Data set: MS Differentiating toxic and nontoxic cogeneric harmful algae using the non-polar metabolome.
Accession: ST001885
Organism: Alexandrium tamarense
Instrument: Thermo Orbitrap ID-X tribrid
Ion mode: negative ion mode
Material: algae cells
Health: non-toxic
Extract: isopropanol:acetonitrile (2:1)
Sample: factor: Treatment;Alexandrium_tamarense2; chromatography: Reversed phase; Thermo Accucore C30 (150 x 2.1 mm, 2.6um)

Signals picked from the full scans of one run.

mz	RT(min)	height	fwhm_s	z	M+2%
701.440	2.77	1.2e5	7	-	-
860.471	2.77	1.0e5	3	-	-
897.570	2.78	5.8e5	6	1	14
783.506	2.78	4.7e5	6	1	-
858.574	2.78	4.4e5	7	1	-
710.485	2.78	3.7e5	6	1	-
457.401	2.78	3.1e5	3	-	-
1531.924	2.78	2.7e5	2	1	43
852.568	2.78	2.5e5	6	-	-
739.470	2.78	2.4e5	7	-	-
836.470	2.78	1.8e5	4	-	-
818.083	2.78	1.5e5	4	-	-
1162.920	2.78	1.3e5	6	-	-
955.543	2.78	1.1e5	3	-	-
735.436	2.79	2.6e5	4	1	-
411.348	2.79	2.5e5	8	-	-
804.925	2.79	1.3e5	4	-	-
1028.793	2.79	1.2e5	2	-	-
991.520	2.79	1.1e5	4	-	-
835.524	2.80	5.7e5	3	1	-
1069.536	2.80	2.1e5	4	1	-
923.447	2.80	2.0e5	4	1	-
866.470	2.80	1.8e5	4	1	-
824.462	2.80	1.7e5	3	-	-
620.489	2.80	1.7e5	5	-	-
713.464	2.80	1.7e5	9	-	-
859.467	2.80	1.4e5	4	-	-
757.490	2.80	1.3e5	14	1	-
1851.086	2.80	1.0e5	3	-	-
656.466	2.81	3.8e5	3	1	25
821.553	2.81	2.7e5	4	1	-
1013.549	2.81	1.9e5	3	1	-
796.504	2.81	1.8e5	3	1	-
765.446	2.81	1.7e5	5	-	-
405.017	2.81	1.5e5	10	-	-
683.485	2.81	1.5e5	4	-	-
924.585	2.81	1.4e5	3	-	-
673.407	2.81	1.3e5	6	-	-
847.522	2.81	1.3e5	6	-	-
1645.921	2.81	1.3e5	4	-	-
800.532	2.81	1.2e5	2	-	-
1627.057	2.81	1.2e5	3	-	-
827.469	2.81	1.1e5	3	-	-
1141.618	2.81	1.0e5	3	1	-
833.509	2.82	5.1e5	3	1	-
637.432	2.82	4.0e5	5	1	-
649.468	2.82	3.4e5	4	1	-
299.099	2.82	2.8e5	2	-	-
561.416	2.82	2.8e5	3	1	-
690.467	2.82	2.0e5	6	-	-
639.484	2.82	1.8e5	2	-	-
892.661	2.82	1.6e5	3	-	-
772.559	2.82	1.5e5	3	-	-
667.422	2.82	1.4e5	2	-	-
156.066	2.82	1.3e5	8	-	-
953.549	2.82	1.2e5	2	-	-
345.104	2.82	1.2e5	5	-	-
541.412	2.82	5.0e5	4	1	-
734.483	2.82	4.7e5	3	1	-
1771.031	2.82	2.6e5	6	-	-
744.454	2.82	1.8e5	4	-	-
775.456	2.82	1.1e5	4	-	-
683.474	2.83	5.4e5	5	1	-
862.548	2.83	5.0e5	3	1	-
715.418	2.83	4.8e5	3	1	-
825.471	2.83	3.0e5	4	1	-
727.500	2.83	2.0e5	4	-	-
728.504	2.83	1.6e5	3	-	-
732.479	2.83	1.2e5	18	-	-
817.467	2.83	1.2e5	2	-	-
759.506	2.83	1.1e5	5	-	-
756.527	2.84	4.6e5	3	1	-
881.575	2.84	3.9e5	6	1	-
669.514	2.84	3.7e5	4	-	-
650.464	2.84	1.6e5	3	-	-
1269.768	2.84	1.2e5	4	-	-
1726.038	2.85	2.7e5	5	-	-
655.396	2.85	2.1e5	4	-	-
641.417	2.85	1.8e5	4	-	-
861.483	2.87	5.9e5	4	1	-
957.544	2.87	4.3e5	3	1	-
590.446	2.87	4.2e5	4	1	-
173.435	2.87	4.0e5	6	-	-
788.486	2.87	3.3e5	5	-	-
806.916	2.87	2.2e5	4	-	-
820.123	2.87	2.2e5	3	-	-
957.705	2.87	2.0e5	3	-	-
1535.953	2.87	1.8e5	3	1	-
767.462	2.87	1.8e5	4	1	-
1020.554	2.87	1.8e5	6	-	-
994.577	2.87	1.2e5	5	-	-
225.265	2.87	1.1e5	4	-	-
839.564	2.88	6.5e5	4	1	-
767.474	2.88	4.5e5	4	1	-
1117.542	2.88	4.0e5	6	1	-
563.431	2.88	3.8e5	4	-	-
1726.044	2.88	2.6e5	3	-	-
1491.919	2.88	2.1e5	4	1	-
911.586	2.88	2.1e5	4	-	-
727.455	2.88	1.9e5	8	-	-
